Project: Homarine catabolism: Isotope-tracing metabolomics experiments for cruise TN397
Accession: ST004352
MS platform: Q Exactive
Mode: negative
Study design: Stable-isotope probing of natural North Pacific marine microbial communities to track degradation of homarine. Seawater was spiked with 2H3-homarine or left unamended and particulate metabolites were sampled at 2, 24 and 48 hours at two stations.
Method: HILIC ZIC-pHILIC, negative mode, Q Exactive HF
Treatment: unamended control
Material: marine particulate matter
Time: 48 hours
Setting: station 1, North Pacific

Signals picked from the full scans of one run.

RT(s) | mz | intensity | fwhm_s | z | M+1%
554 | 136.862 | 4.2e4 | 50 | - | -
554 | 61.001 | 3.3e5 | 43 | - | -
554 | 214.080 | 4.9e4 | 8 | - | -
555 | 412.148 | 5.9e4 | 14 | - | -
556 | 128.891 | 4.8e5 | 21 | - | -
556 | 115.014 | 4.3e4 | 15 | - | -
559 | 262.096 | 4.3e4 | 12 | - | -
560 | 109.040 | 5.2e5 | 24 | - | -
560 | 248.053 | 2.7e5 | 121 | - | -
560 | 111.019 | 9.8e4 | 17 | - | -
560 | 200.094 | 5.4e4 | 18 | - | -
560 | 150.030 | 5.2e4 | 12 | - | -
560 | 195.044 | 4.6e4 | 31 | - | -
561 | 124.050 | 1.6e5 | 12 | - | -
561 | 247.061 | 6.2e4 | 65 | - | -
561 | 214.081 | 4.5e4 | 18 | - | -
562 | 135.030 | 4.3e4 | 14 | - | -
564 | 94.924 | 4.0e5 | 29 | - | -
566 | 188.092 | 5.6e4 | 14 | - | -
566 | 124.051 | 1.7e5 | 29 | - | -
566 | 80.024 | 9.6e4 | 5 | - | -
566 | 94.004 | 5.9e4 | 12 | - | -
566 | 184.062 | 5.9e4 | 18 | - | -
566 | 186.043 | 5.6e4 | 10 | - | -
566 | 154.017 | 5.1e4 | 41 | - | -
566 | 185.083 | 4.8e4 | 5 | - | -
566 | 158.046 | 4.6e4 | 7 | - | -
571 | 121.051 | 3.3e5 | 8 | - | -
571 | 66.008 | 1.9e5 | 4 | - | -
573 | 91.029 | 2.4e5 | 7 | - | -
574 | 61.004 | 4.9e4 | 15 | - | -
576 | 110.925 | 1.7e5 | 36 | - | -
576 | 112.922 | 1.2e5 | 31 | - | -
576 | 114.055 | 5.0e4 | 9 | - | -
578 | 259.936 | 1.1e5 | 4 | - | -
578 | 480.909 | 1.0e5 | 4 | - | -
579 | 61.001 | 2.0e5 | 11 | - | -
581 | 91.029 | 3.2e5 | 29 | - | -
581 | 122.035 | 1.7e5 | 14 | - | -
581 | 81.045 | 9.7e4 | 25 | - | -
582 | 135.944 | 4.4e5 | 28 | - | -
582 | 126.902 | 7.7e4 | 27 | - | -
582 | 92.959 | 6.5e4 | 34 | - | -
585 | 155.001 | 1.6e5 | 66 | - | -
587 | 96.921 | 6.7e4 | 29 | - | -
590 | 87.971 | 4.2e5 | 18 | - | -
590 | 99.019 | 8.7e4 | 19 | - | -
590 | 194.803 | 4.4e4 | 36 | - | -
591 | 61.017 | 2.7e5 | 6 | - | -
592 | 450.140 | 4.2e4 | 17 | - | -
594 | 244.083 | 1.9e5 | 11 | - | -
594 | 125.945 | 1.1e5 | 24 | - | -
594 | 187.097 | 4.1e4 | 11 | - | -
597 | 87.971 | 4.6e5 | 6 | - | -
598 | 122.035 | 1.4e5 | 11 | - | -
601 | 80.916 | 2.6e5 | 22 | - | -
603 | 94.924 | 3.7e5 | 34 | - | -
603 | 177.078 | 4.7e4 | 5 | - | -
604 | 186.078 | 1.2e5 | 19 | - | -
604 | 96.959 | 7.7e4 | 9 | - | -
604 | 96.921 | 6.9e4 | 19 | - | -
604 | 200.094 | 5.1e4 | 34 | - | -
604 | 150.030 | 4.2e4 | 30 | - | -
605 | 289.070 | 2.2e5 | 13 | 1 | 12
605 | 105.018 | 6.2e4 | 14 | - | -
606 | 61.017 | 2.2e5 | 16 | - | -
607 | 149.045 | 8.2e4 | 18 | - | -
608 | 99.019 | 7.9e4 | 7 | - | -
609 | 78.918 | 2.0e5 | 19 | - | -
609 | 96.918 | 6.1e4 | 9 | - | -
610 | 61.017 | 2.2e5 | 6 | - | -
612 | 110.925 | 2.3e5 | 32 | - | -
613 | 135.944 | 3.7e5 | 22 | - | -
615 | 99.019 | 7.9e4 | 4 | - | -
616 | 94.924 | 3.3e5 | 9 | - | -
617 | 250.049 | 6.7e4 | 80 | - | -
623 | 693.336 | 4.3e4 | 9 | - | -
624 | 154.017 | 1.1e5 | 16 | - | -
627 | 96.921 | 6.4e4 | 8 | - | -
628 | 92.024 | 3.4e5 | 10 | - | -
628 | 94.924 | 3.3e5 | 9 | - | -
629 | 541.496 | 4.6e4 | 24 | - | -
630 | 123.948 | 2.3e5 | 36 | - | -
631 | 490.490 | 9.1e4 | 25 | - | -
631 | 131.889 | 9.1e4 | 40 | - | -
632 | 61.017 | 1.6e5 | 8 | - | -
633 | 436.488 | 7.0e4 | 33 | - | -
633 | 837.007 | 5.0e4 | 25 | - | -
633 | 97.020 | 4.4e4 | 31 | - | -
633 | 439.484 | 4.2e4 | 14 | - | -
634 | 491.488 | 6.1e4 | 22 | - | -
634 | 408.987 | 8.1e4 | 24 | - | -
634 | 836.675 | 6.9e4 | 8 | - | -
634 | 499.657 | 5.3e4 | 23 | - | -
635 | 123.948 | 3.0e5 | 6 | - | -
635 | 167.020 | 1.2e5 | 12 | - | -
635 | 488.493 | 6.9e4 | 31 | - | -
635 | 384.483 | 6.3e4 | 26 | - | -
635 | 542.495 | 6.3e4 | 24 | - | -
635 | 568.996 | 5.5e4 | 11 | - | -
635 | 837.340 | 5.5e4 | 23 | - | -
636 | 246.982 | 1.9e5 | 36 | - | -
636 | 463.988 | 1.2e5 | 27 | - | -
636 | 385.482 | 4.8e4 | 25 | - | -
637 | 245.043 | 2.2e5 | 10 | 1 | 11
639 | 123.948 | 2.8e5 | 4 | - | -
639 | 331.480 | 1.1e5 | 31 | - | -
639 | 625.994 | 5.4e4 | 23 | 1 | 56
640 | 252.973 | 7.2e4 | 34 | - | -
640 | 693.336 | 5.1e4 | 13 | - | -
641 | 108.919 | 2.2e5 | 37 | - | -
641 | 464.987 | 2.0e5 | 31 | - | -
641 | 135.029 | 1.7e5 | 11 | - | -
641 | 277.093 | 1.5e5 | 13 | - | -
641 | 199.970 | 1.2e5 | 43 | - | -
641 | 305.977 | 1.1e5 | 39 | - | -
641 | 517.990 | 8.8e4 | 31 | 1 | 39
641 | 437.486 | 7.3e4 | 28 | - | -
641 | 694.002 | 6.2e4 | 25 | - | -
641 | 487.494 | 4.9e4 | 35 | - | -
641 | 599.492 | 4.7e4 | 29 | - | -
641 | 783.006 | 4.2e4 | 21 | - | -
642 | 462.990 | 2.6e5 | 41 | - | -
642 | 329.483 | 2.2e5 | 40 | - | -
642 | 91.966 | 1.6e5 | 37 | - | -
642 | 515.993 | 1.1e5 | 25 | - | -
642 | 353.988 | 7.8e4 | 13 | - | -
642 | 595.498 | 7.8e4 | 15 | - | -
642 | 694.668 | 7.4e4 | 10 | - | -
642 | 836.010 | 7.2e4 | 7 | - | -
642 | 570.993 | 6.7e4 | 17 | - | -
642 | 410.985 | 6.7e4 | 30 | - | -
642 | 381.488 | 6.0e4 | 22 | - | -
642 | 569.995 | 6.0e4 | 14 | - | -
642 | 695.999 | 5.7e4 | 23 | - | -
642 | 516.658 | 5.3e4 | 6 | - | -
642 | 571.992 | 4.9e4 | 29 | - | -
642 | 838.672 | 4.4e4 | 28 | - | -
643 | 355.985 | 1.8e5 | 27 | - | -
643 | 460.993 | 1.5e5 | 34 | - | -
643 | 127.942 | 1.2e5 | 35 | - | -
643 | 352.989 | 5.8e4 | 21 | - | -
643 | 785.003 | 4.3e4 | 15 | 1 | 67
643 | 839.337 | 4.3e4 | 32 | - | -
644 | 597.495 | 9.7e4 | 23 | - | -
644 | 489.491 | 9.7e4 | 24 | - | -
644 | 624.995 | 9.1e4 | 23 | - | -
644 | 435.489 | 8.4e4 | 22 | - | -
644 | 598.493 | 7.6e4 | 20 | - | -
644 | 838.006 | 7.5e4 | 25 | 1 | 64
644 | 110.916 | 7.2e4 | 34 | - | -
645 | 125.945 | 3.1e5 | 43 | - | -
645 | 328.484 | 1.9e5 | 31 | - | -
645 | 434.491 | 5.9e4 | 13 | - | -
646 | 144.969 | 4.1e5 | 44 | - | -
646 | 123.948 | 3.5e5 | 11 | - | -
646 | 301.983 | 3.3e5 | 41 | - | -
646 | 330.481 | 1.8e5 | 32 | - | -
646 | 299.986 | 1.7e5 | 36 | - | -
646 | 407.989 | 1.2e5 | 25 | - | -
646 | 383.484 | 8.6e4 | 24 | - | -
646 | 622.998 | 7.2e4 | 26 | - | -
646 | 465.985 | 6.8e4 | 13 | - | -
646 | 302.981 | 6.0e4 | 17 | - | -
646 | 438.485 | 5.4e4 | 20 | - | -
646 | 659.332 | 5.1e4 | 7 | - | -
646 | 514.994 | 4.8e4 | 17 | - | -
646 | 696.665 | 4.4e4 | 12 | - | -
647 | 303.980 | 2.7e5 | 42 | - | -
647 | 356.983 | 2.2e5 | 33 | - | -
647 | 250.976 | 2.1e5 | 42 | - | -
647 | 106.922 | 2.0e5 | 45 | - | -
647 | 358.980 | 1.1e5 | 26 | - | -
647 | 623.996 | 1.1e5 | 21 | - | -
647 | 305.088 | 1.0e5 | 15 | - | -
647 | 357.982 | 9.5e4 | 37 | - | -
647 | 411.983 | 9.3e4 | 28 | - | -
647 | 513.996 | 8.0e4 | 21 | - | -
647 | 596.496 | 7.7e4 | 31 | - | -
647 | 80.024 | 7.6e4 | 32 | - | -
647 | 516.991 | 6.4e4 | 8 | - | -
647 | 544.492 | 5.9e4 | 9 | - | -
647 | 289.070 | 5.8e4 | 11 | - | -
647 | 695.333 | 5.5e4 | 8 | - | -
647 | 332.479 | 5.4e4 | 27 | - | -
647 | 174.077 | 4.6e4 | 18 | - | -
647 | 492.487 | 4.4e4 | 28 | - | -
647 | 519.987 | 4.2e4 | 16 | - | -
647 | 200.094 | 4.2e4 | 11 | - | -
648 | 108.919 | 2.0e5 | 7 | - | -
648 | 409.986 | 1.5e5 | 32 | - | -
648 | 327.486 | 1.0e5 | 27 | - | -
648 | 382.486 | 8.7e4 | 25 | - | -
648 | 621.999 | 8.4e4 | 14 | - | -
648 | 543.493 | 5.4e4 | 17 | - | -
648 | 498.325 | 5.3e4 | 24 | - | -
648 | 458.996 | 4.4e4 | 29 | - | -
649 | 354.986 | 2.0e5 | 42 | - | -
649 | 461.991 | 1.2e5 | 13 | - | -
649 | 466.984 | 7.9e4 | 26 | - | -
